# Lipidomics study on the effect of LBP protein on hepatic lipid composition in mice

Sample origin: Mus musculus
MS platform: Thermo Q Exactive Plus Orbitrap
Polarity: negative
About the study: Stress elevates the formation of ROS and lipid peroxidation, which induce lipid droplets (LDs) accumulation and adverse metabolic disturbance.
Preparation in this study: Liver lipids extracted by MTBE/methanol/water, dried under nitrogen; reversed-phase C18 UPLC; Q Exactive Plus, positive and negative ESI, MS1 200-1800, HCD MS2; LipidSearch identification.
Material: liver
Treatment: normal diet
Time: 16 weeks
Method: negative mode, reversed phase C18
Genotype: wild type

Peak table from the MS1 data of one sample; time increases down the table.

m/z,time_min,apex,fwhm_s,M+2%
254.9149,8.54,1.5e5,22,-
841.5161,8.54,1.3e5,6,-
582.8775,8.54,1.2e5,13,-
508.8729,8.54,1.0e5,13,-
384.8594,8.54,1.0e5,13,-
456.8585,8.54,9.8e4,40,-
436.8746,8.54,8.5e4,42,-
322.9020,8.54,8.5e4,24,-
442.8912,8.54,8.3e4,22,-
468.8936,8.54,6.5e4,25,-
390.8894,8.54,5.9e4,19,-
253.1428,8.54,5.5e4,19,-
316.8848,8.54,5.3e4,18,-
232.9130,8.54,4.0e4,11,-
376.9011,8.54,3.9e4,7,-
906.5428,8.56,1.4e5,8,-
530.8625,8.56,9.8e4,42,-
248.8980,8.56,7.4e4,37,-
598.8506,8.56,7.1e4,22,-
974.5300,8.56,6.9e4,6,-
650.8650,8.56,6.5e4,11,-
666.8371,8.56,5.0e4,10,-
866.4469,8.56,4.5e4,8,-
275.1116,8.56,4.1e4,11,-
293.2103,8.56,4.0e4,8,-
930.4976,8.58,2.1e5,5,-
1072.4892,8.58,2.0e5,5,-
998.4871,8.58,1.4e5,12,-
792.5116,8.58,1.2e5,5,-
1014.4582,8.58,1.2e5,8,-
852.5019,8.58,1.2e5,5,-
946.4702,8.58,1.0e5,5,-
732.4770,8.58,8.3e4,5,-
356.9187,8.58,5.5e4,10,-
513.3401,8.58,5.1e4,19,-
253.1062,8.58,4.0e4,18,-
790.5111,8.61,2.5e5,5,-
848.5349,8.61,1.4e5,5,-
1066.4718,8.61,1.4e5,7,-
926.4843,8.61,1.2e5,5,-
747.4922,8.61,1.2e5,7,-
200.1350,8.61,1.1e5,5,-
1140.4755,8.61,9.8e4,5,-
925.5147,8.61,9.6e4,5,-
882.4492,8.61,9.1e4,10,-
215.0236,8.61,5.6e4,22,-
207.1007,8.61,4.8e4,14,-
572.8493,8.61,4.7e4,8,-
796.5089,8.63,2.7e5,11,-
746.4821,8.63,9.7e4,5,-
760.4880,8.63,7.1e4,5,-
239.1270,8.63,6.8e4,21,-
316.0340,8.63,4.7e4,8,-
1122.5050,8.65,2.1e5,11,-
976.5011,8.65,2.0e5,8,-
314.2398,8.65,7.6e4,28,-
1048.4996,8.67,3.4e5,10,-
924.5552,8.67,3.0e5,7,-
932.4625,8.67,1.8e5,8,-
229.1426,8.67,1.3e5,29,-
1132.4590,8.67,9.0e4,10,-
285.9065,8.67,7.6e4,25,-
301.5396,8.70,3.2e5,15,-
851.4619,8.70,3.0e5,5,-
212.8960,8.70,2.9e5,5,-
791.5379,8.70,2.4e5,7,-
379.2659,8.70,2.0e5,66,-
213.1408,8.70,1.3e5,7,-
309.2050,8.70,1.3e5,61,-
283.2622,8.70,1.2e5,18,-
325.1997,8.70,1.2e5,32,-
204.0283,8.70,1.1e5,28,-
243.1946,8.70,1.0e5,14,-
239.0905,8.70,9.5e4,25,-
964.5356,8.72,2.6e5,8,-
239.9012,8.72,2.0e5,25,-
221.0228,8.72,1.9e5,23,-
233.1011,8.72,1.2e5,54,-
307.0339,8.72,1.0e5,70,-
243.1219,8.72,1.0e5,22,-
215.9857,8.72,1.0e5,21,-
361.1609,8.72,9.9e4,23,-
339.2516,8.72,8.5e4,23,-
298.2448,8.72,8.2e4,99,-
214.9519,8.72,7.1e4,30,-
228.1585,8.72,7.1e4,26,-
341.2673,8.72,7.1e4,26,-
806.4907,8.74,2.7e5,8,-
1064.4721,8.74,2.0e5,10,-
713.4916,8.74,1.9e5,8,-
1002.5063,8.74,1.5e5,8,-
294.1770,8.74,1.3e5,19,-
227.1269,8.74,1.2e5,70,-
257.1375,8.74,1.0e5,18,-
241.1062,8.74,9.8e4,15,-
215.0651,8.74,8.9e4,18,-
227.1633,8.74,7.8e4,21,-
221.1527,8.74,6.8e4,26,-
281.2102,8.74,6.3e4,32,-
491.3560,8.76,2.7e5,15,-
1116.4867,8.76,1.8e5,11,-
285.2050,8.76,1.5e5,25,-
219.1490,8.76,8.9e4,7,-
1070.4951,8.76,8.2e4,11,-
1080.5322,8.79,3.5e5,7,-
934.5219,8.79,3.3e5,11,-
1006.5280,8.79,2.5e5,7,-
219.1428,8.79,1.8e5,7,-
1074.5157,8.79,1.7e5,5,-
928.5316,8.79,1.6e5,7,-
201.1476,8.79,8.2e4,12,-
513.3395,8.79,7.8e4,12,-
271.0053,8.79,5.0e4,10,-
788.5160,8.81,2.8e5,7,-
459.3237,8.81,1.6e5,25,-
831.5232,8.81,1.1e5,5,-
270.2137,8.81,7.6e4,12,-
225.9583,8.81,7.1e4,16,-
217.1058,8.81,6.9e4,10,-
213.0132,8.81,5.6e4,12,-
207.0491,8.81,4.7e4,7,-
699.4733,8.83,3.4e5,15,-
226.7993,8.83,3.2e5,14,-
877.5211,8.83,3.0e5,6,-
893.4899,8.83,2.7e5,8,-
805.5194,8.83,2.7e5,7,-
503.3683,8.83,2.5e5,6,-
1019.5093,8.83,2.1e5,8,-
945.5057,8.83,2.0e5,7,-
504.3507,8.83,1.8e5,6,-
764.5513,8.83,1.8e5,7,-
818.5109,8.83,1.6e5,5,-
829.4681,8.83,1.5e5,7,-
961.4778,8.83,1.5e5,7,-
873.5074,8.83,1.4e5,5,-
899.5105,8.83,1.2e5,7,-
236.1034,8.83,1.1e5,11,-
341.1064,8.83,9.8e4,11,-
335.8887,8.83,9.3e4,11,-
243.0602,8.83,9.0e4,8,-
372.8988,8.83,8.5e4,11,-
271.1169,8.83,7.9e4,10,-
1029.4666,8.83,7.9e4,7,-
255.1583,8.83,7.2e4,11,-
958.4787,8.83,6.9e4,5,-
313.1999,8.83,5.9e4,12,-
745.4789,8.86,2.8e5,10,-
799.5231,8.86,1.9e5,8,-
1013.4923,8.86,1.5e5,7,-
529.3667,8.86,1.1e5,6,-
1087.4963,8.86,9.2e4,7,-
782.4924,8.86,8.0e4,11,-
455.0990,8.86,7.0e4,12,-
243.0856,8.86,7.0e4,11,-
239.1270,8.86,6.5e4,10,-
269.1739,8.86,5.0e4,11,-
323.1841,8.86,4.9e4,8,-
203.0906,8.86,4.7e4,11,-
318.7349,8.88,3.4e5,11,-
906.6117,8.88,3.1e5,6,-
750.5003,8.88,2.6e5,6,-
934.4489,8.88,2.0e5,6,-
333.1330,8.88,1.7e5,10,-
215.0306,8.88,1.6e5,8,-
208.6311,8.88,1.2e5,8,-
377.0832,8.88,1.1e5,10,-
462.8756,8.88,1.1e5,11,-
872.4781,8.88,9.1e4,7,-
402.8821,8.88,8.4e4,10,-
208.8821,8.88,7.9e4,7,-
208.0630,8.88,7.9e4,7,-
889.4913,8.88,7.7e4,6,-
460.3272,8.88,7.4e4,7,-
506.3321,8.88,6.7e4,8,-
371.8983,8.88,6.7e4,8,-
254.9371,8.88,6.2e4,8,-
297.2050,8.88,5.3e4,7,-
384.9327,8.90,2.9e5,8,-
310.9288,8.90,2.8e5,12,-
918.4784,8.90,2.6e5,8,-
1060.4677,8.90,2.4e5,7,-
791.5375,8.90,2.3e5,6,-
446.9031,8.90,2.2e5,10,-
326.9009,8.90,2.2e5,12,-
986.4646,8.90,2.2e5,7,-
892.4842,8.90,1.9e5,7,-
685.4777,8.90,1.8e5,6,-
1054.4509,8.90,1.7e5,7,-
514.8900,8.90,1.6e5,10,-
304.9119,8.90,1.6e5,14,-
226.9640,8.90,1.6e5,12,-
723.4930,8.90,1.5e5,6,-
367.9040,8.90,1.4e5,11,-
299.9169,8.90,1.3e5,12,-
320.8839,8.90,1.3e5,10,-
258.9138,8.90,1.3e5,11,-
914.4646,8.90,1.2e5,6,-
254.9149,8.90,1.0e5,8,-
1002.4376,8.90,1.0e5,6,-
294.9511,8.90,1.0e5,11,-
